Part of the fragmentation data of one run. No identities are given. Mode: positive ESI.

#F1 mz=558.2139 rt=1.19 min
       m/z     Height
  136.0617      100.0
  137.0638        7.4
  145.0309        2.1
  163.0435        2.4
  298.0972       71.8
  299.0998       10.6
  300.0957        2.9
  315.0450        2.8
  333.0538        3.8
  361.0471        3.0

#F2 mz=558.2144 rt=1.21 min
       m/z     Height
  136.0616      100.0
  137.0637        5.8
  163.0433        2.6
  298.0968       81.4
  299.1002       10.3
  300.0936        2.9
  333.0547        2.6
  361.0466        3.6

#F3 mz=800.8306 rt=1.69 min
       m/z     Height
  280.0965      100.0
  281.0990        6.8
  345.0760       12.9
  363.0866        8.0
  410.1537       10.7
  410.6579        5.0
  540.2129       26.3
  540.7141       19.6
  541.2130        7.9
  605.1910        5.6

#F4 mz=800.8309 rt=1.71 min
       m/z     Height
  280.0973      100.0
  281.1000        5.3
  283.1045        3.7
  345.0763       12.9
  363.0867        5.1
  410.1542        8.7
  540.2131       25.9
  540.7145       17.8
  541.2146        9.3
  605.1921        4.7

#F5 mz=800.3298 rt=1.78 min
       m/z     Height
  261.1224        4.0
  280.0966      100.0
  281.0996        7.2
  345.0757       11.8
  363.0863        5.3
  410.1548        8.3
  410.6548        3.9
  540.2126       22.6
  540.7135       17.4
  541.2123        8.6

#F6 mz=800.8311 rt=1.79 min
       m/z     Height
  280.0964      100.0
  281.0991        5.7
  283.1040        4.3
  345.0756       13.5
  363.0860        6.5
  410.1545        8.4
  410.6565        5.5
  540.2114       25.8
  540.7125       17.0
  541.2133        7.0

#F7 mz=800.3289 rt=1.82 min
       m/z     Height
  280.0969      100.0
  281.0995        6.6
  345.0756       10.3
  363.0863        4.1
  410.1544        9.6
  410.6562        4.7
  540.2126       22.4
  540.7142       16.4
  541.2163        7.3
  605.1911        4.1

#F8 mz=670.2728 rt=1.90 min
       m/z     Height
  261.1219        6.0
  280.0964      100.0
  281.0983        5.6
  410.1541       24.2
  410.6558       12.8
  411.1552        5.5

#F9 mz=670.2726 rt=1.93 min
       m/z     Height
  261.1228        4.3
  280.0973      100.0
  281.0995        8.7
  410.1543       26.1
  410.6568       16.8
  540.2109        6.5

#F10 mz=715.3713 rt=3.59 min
       m/z     Height
  285.1135        5.3
  295.0965      100.0
  296.1000       13.6
  313.1074       90.5
  314.1117       15.1
  331.1185       55.7
  332.1219        8.7
  505.2332       62.7
  506.2364       15.5
  523.2453       21.6

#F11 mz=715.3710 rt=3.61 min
       m/z     Height
  267.1024        7.3
  295.0965      100.0
  296.1000       13.9
  313.1072       91.1
  314.1110       12.9
  331.1176       45.8
  505.2324       70.0
  506.2373       21.1
  523.2443       19.4
  524.2463        8.3

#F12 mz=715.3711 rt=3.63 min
       m/z     Height
  267.1005        5.3
  295.0963      100.0
  296.0991       13.8
  313.1071       86.6
  314.1096       10.4
  331.1180       45.9
  505.2333       68.8
  506.2358       17.8
  523.2438       21.2
  524.2466        6.3

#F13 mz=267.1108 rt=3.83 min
       m/z     Height
  247.1089        6.8
  256.1150       14.3
  256.6167        3.6
  267.1107      100.0

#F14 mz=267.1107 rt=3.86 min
       m/z     Height
  247.1094        4.1
  256.1152       16.1
  256.6162        4.8
  267.1104      100.0

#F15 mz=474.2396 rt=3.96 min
       m/z     Height
  245.1285       16.3
  256.1149        5.5
  264.1024       55.7
  267.1109      100.0
  268.1133        8.1
  283.0758        5.9
  301.0869        7.8
  352.1788        6.3
  369.1709        6.0

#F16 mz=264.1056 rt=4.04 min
       m/z     Height
   91.0540        3.4
  160.0510        3.9
  219.0913       44.7
  220.0958       10.0
  247.0859        6.8
  262.0970        8.3
  264.1094      100.0

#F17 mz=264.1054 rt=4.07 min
       m/z     Height
   91.0539        3.2
  151.0467        3.7
  169.0586        3.4
  199.0631        4.0
  219.0918       27.6
  220.0956        6.5
  245.1286        5.3
  247.0857        8.3
  262.0979        8.5
  264.1077      100.0

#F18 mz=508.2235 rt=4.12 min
       m/z     Height
  245.1283        7.1
  264.1021       62.5
  265.1038        4.5
  267.1098      100.0
  268.1143        4.0
  283.0753        4.5
  386.1608        4.5

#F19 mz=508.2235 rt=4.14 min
       m/z     Height
  245.1276        5.7
  264.1015       70.3
  265.1046        7.5
  267.1105      100.0
  283.0751        2.9
  386.1639        7.7
  386.6615        4.8

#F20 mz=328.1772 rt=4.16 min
       m/z     Height
   82.0520        9.8
   84.9601        9.8
  218.1279        9.7
  248.1392       10.4
  283.0758       56.5
  300.1843       11.2
  301.0868       39.9
  310.1187       10.0
  319.0973       17.2
  328.1766      100.0

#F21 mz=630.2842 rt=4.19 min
       m/z     Height
  245.1289        4.7
  264.1017      100.0
  265.1032        5.2
  385.0800        2.7
  386.1617       26.5
  386.6635       12.5

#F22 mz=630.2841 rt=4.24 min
       m/z     Height
  245.1279        5.7
  264.1014      100.0
  265.1036        5.0
  386.1621       34.0
  386.6647       10.0
  387.1674        3.9

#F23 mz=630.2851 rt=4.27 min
       m/z     Height
  245.1297        3.8
  264.1019      100.0
  265.1066        4.2
  386.1617       27.1
  386.6636       10.2
  387.1642        5.8

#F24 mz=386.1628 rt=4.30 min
       m/z     Height
  120.0817       10.2
  245.1292        9.7
  264.1020      100.0
  283.0743       18.3
  301.0864        9.6
  317.0564        5.5
  319.0974        8.0
  345.0541        7.1

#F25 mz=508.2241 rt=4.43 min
       m/z     Height
  245.1279        4.4
  264.1020       53.6
  265.1030        4.4
  267.1102      100.0
  268.1145        2.9
  283.0773        2.2
  386.1617        4.9
  386.6655        2.6

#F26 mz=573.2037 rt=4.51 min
       m/z     Height
  283.0748       87.2
  284.0782       12.3
  291.1451        5.3
  301.0862       66.6
  319.0966       29.2
  329.0816      100.0
  329.1573        8.8
  330.0850       11.7
  347.0916       30.1
  527.1940        9.9

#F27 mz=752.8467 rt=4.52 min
       m/z     Height
  264.1017      100.0
  265.1045        6.0
  266.0993        2.1
  386.1621       12.6
  386.6635        5.4
  508.2228       15.9
  508.7248        9.3
  509.2258        4.3

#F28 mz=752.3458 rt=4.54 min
       m/z     Height
  264.1018      100.0
  265.1045        5.5
  386.1625       13.5
  386.6631        6.7
  508.2224       15.9
  508.7243       10.4
  509.2253        4.6

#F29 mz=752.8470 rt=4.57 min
       m/z     Height
  264.1020      100.0
  265.1048        6.4
  386.1626       13.5
  386.6645        6.6
  508.2227       15.4
  508.7251        8.5
  509.2259        3.0

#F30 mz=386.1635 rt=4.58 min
       m/z     Height
   70.0648        3.9
  120.0815        5.6
  154.0744        3.8
  228.0818        6.0
  245.1288       10.0
  264.1018      100.0
  265.1063        6.9
  283.0749       16.1
  301.0875       10.3
  319.0984        5.5

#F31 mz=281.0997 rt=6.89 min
       m/z     Height
  195.0629       25.0
  281.0997      100.0

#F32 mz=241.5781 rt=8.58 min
       m/z     Height
   91.0540       24.6
   94.9799        5.0
   98.9750       30.5
  112.9911       12.5
  119.0490      100.0
  120.0527        7.8
  124.9905        7.6
  203.0236       10.4

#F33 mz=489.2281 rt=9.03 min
       m/z     Height
  105.0695      100.0
  106.0730       10.1
  119.0497       10.2
  121.0662        4.9
  249.1126       10.3
  489.2266        5.1

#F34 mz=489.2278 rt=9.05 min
       m/z     Height
   81.0334        2.1
   83.0488        2.1
  103.0542        2.3
  105.0698      100.0
  106.0730       10.4
  119.0493       13.0
  121.0644        3.9
  129.0550        2.4
  249.1124        7.3
  489.2289        3.2

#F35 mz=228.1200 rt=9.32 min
       m/z     Height
  140.0384        6.1
  201.5883        5.0
  207.6066       49.6
  208.1089       10.3
  208.5974        5.7
  216.6121      100.0
  217.1136       20.3
  225.6165        9.9

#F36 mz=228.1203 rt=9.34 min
       m/z     Height
  140.0382       32.1
  158.0483       21.3
  208.1072       41.7
  217.1136      100.0

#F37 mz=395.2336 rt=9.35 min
       m/z     Height
  217.1138        5.8
  275.1752       18.9
  292.2024        7.2
  293.1869        9.2
  302.1865       50.5
  303.1898       11.4
  376.2597       91.3
  377.2626       43.2
  378.2662        5.9
  395.2327      100.0

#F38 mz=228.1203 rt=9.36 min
       m/z     Height
  140.0384       25.6
  208.1082       50.7
  217.1137      100.0
  226.1172       11.3

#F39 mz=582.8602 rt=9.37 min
       m/z     Height
  376.2599        3.7
  395.2331      100.0
  395.7344       43.4
  396.2354       10.0
  397.2287        2.6
  404.2379       50.7
  404.7406       29.3
  405.2407        7.6
  582.8591       51.0

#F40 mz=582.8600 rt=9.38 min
       m/z     Height
  376.2594        4.1
  395.2329      100.0
  395.7346       42.1
  396.2346       11.6
  396.7353        2.2
  397.2304        2.0
  404.2386       48.5
  404.7395       24.2
  405.2414        7.8
  582.8583       58.2

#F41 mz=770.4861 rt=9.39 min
       m/z     Height
  376.2599       36.6
  377.2639       10.4
  393.2861       18.4
  395.2329       23.3
  395.7347       11.5
  398.2415      100.0
  399.2446       18.1
  404.2390       11.6
  582.8594       19.0
  583.3614       12.0

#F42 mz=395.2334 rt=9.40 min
       m/z     Height
  209.1293        7.8
  217.1135        7.8
  275.1756       20.6
  292.2032       11.5
  293.1861        9.6
  302.1870       52.1
  303.1899       11.2
  376.2596       94.3
  377.2630       42.1
  395.2329      100.0

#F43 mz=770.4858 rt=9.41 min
       m/z     Height
  376.2594       34.9
  377.2630       10.6
  393.2860       19.6
  395.2332       22.6
  395.7346       13.0
  398.2412      100.0
  399.2448       19.6
  404.2386       10.2
  582.8582       17.4
  583.3593       14.3

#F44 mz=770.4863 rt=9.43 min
       m/z     Height
  376.2590       35.8
  377.2632        9.5
  393.2857       17.9
  395.2325       23.0
  395.7343       11.0
  398.2411      100.0
  399.2438       18.4
  404.2380       14.1
  582.8581       17.6
  583.3604       13.1

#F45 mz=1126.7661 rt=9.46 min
       m/z     Height
  376.2595      100.0
  377.2628       21.6
  378.2654        2.2
  394.2701        3.2
  751.5107       25.0
  752.5140       11.2
  753.5169        2.5

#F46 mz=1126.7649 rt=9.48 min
       m/z     Height
  376.2595      100.0
  377.2628       23.3
  378.2660        2.7
  394.2710        3.3
  751.5114       24.3
  752.5143       10.8
  753.5186        2.3

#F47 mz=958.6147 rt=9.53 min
       m/z     Height
  395.2324       77.2
  395.7341       37.4
  396.2365       10.2
  404.2385       45.9
  404.7399       23.8
  582.8576      100.0
  583.3600       66.1
  583.8609       27.5
  584.3627        9.2
  770.9857        9.0

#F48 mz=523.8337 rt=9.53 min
       m/z     Height
  395.2323      100.0
  395.7341       51.1
  396.2356       10.7
  404.2386       58.6
  404.7402       29.8
  405.2419        6.5

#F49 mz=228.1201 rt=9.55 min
       m/z     Height
  140.0388       28.6
  158.0484       23.4
  192.0880       13.7
  208.1076       57.4
  217.1138      100.0
  226.1181       16.2

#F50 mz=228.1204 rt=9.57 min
       m/z     Height
  140.0391        4.1
  207.6059       50.6
  208.1086       11.5
  208.5982        9.3
  216.6118      100.0
  217.1128       22.5
  225.6170       10.4

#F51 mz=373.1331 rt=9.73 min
       m/z     Height
  119.0490      100.0
  120.0520       12.2
  143.0010        7.5
  209.1284       10.8
  229.0373        7.2
  237.1117        9.0
  292.2024       12.0
  293.1866        7.5
  302.1869       14.1
  373.1339       11.7

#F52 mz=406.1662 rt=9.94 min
       m/z     Height
  119.0489       17.3
  175.0158       29.8
  387.1916       25.4
  406.1666      100.0

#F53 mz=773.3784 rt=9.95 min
       m/z     Height
  175.0151       10.8
  231.0781        7.8
  275.0676        8.6
  331.1309      100.0
  332.1349       15.1
  387.1936       89.6
  388.1970       17.7
  773.3785        5.6

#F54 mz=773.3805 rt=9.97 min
       m/z     Height
   83.0485        3.5
  175.0151       16.4
  231.0783        6.4
  275.0679        7.2
  331.1307      100.0
  332.1339       12.2
  387.1933       74.3
  388.1958       15.9
  398.2433        4.9

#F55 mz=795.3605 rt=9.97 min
       m/z     Height
  409.1734      100.0
  410.1762       19.8
  795.3638       11.4

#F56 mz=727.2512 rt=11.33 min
       m/z     Height
  124.9908       40.4
  143.0016       14.3
  211.0277       43.0
  229.0388       29.8
  247.0500       13.1
  297.0645      100.0
  315.0754       96.6
  383.1009       21.5
  469.1375       54.1
  727.2503       84.4

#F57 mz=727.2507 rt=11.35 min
       m/z     Height
  124.9908       49.6
  143.0014       14.9
  211.0276       54.2
  229.0382       31.4
  297.0645      100.0
  298.0675       14.1
  315.0754       86.9
  383.1016       17.8
  469.1371       40.8
  727.2495       52.9

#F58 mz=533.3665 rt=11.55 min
       m/z     Height
  533.2053       32.6
  533.3663      100.0

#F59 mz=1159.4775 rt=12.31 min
       m/z     Height
 1159.4779      100.0

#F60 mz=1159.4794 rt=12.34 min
       m/z     Height
  155.0698        1.3
  539.2079        1.4
 1159.4784      100.0

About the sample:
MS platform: impact
Sample: run type: blank
Project: Burkholderia trimethoprim LB
MassIVE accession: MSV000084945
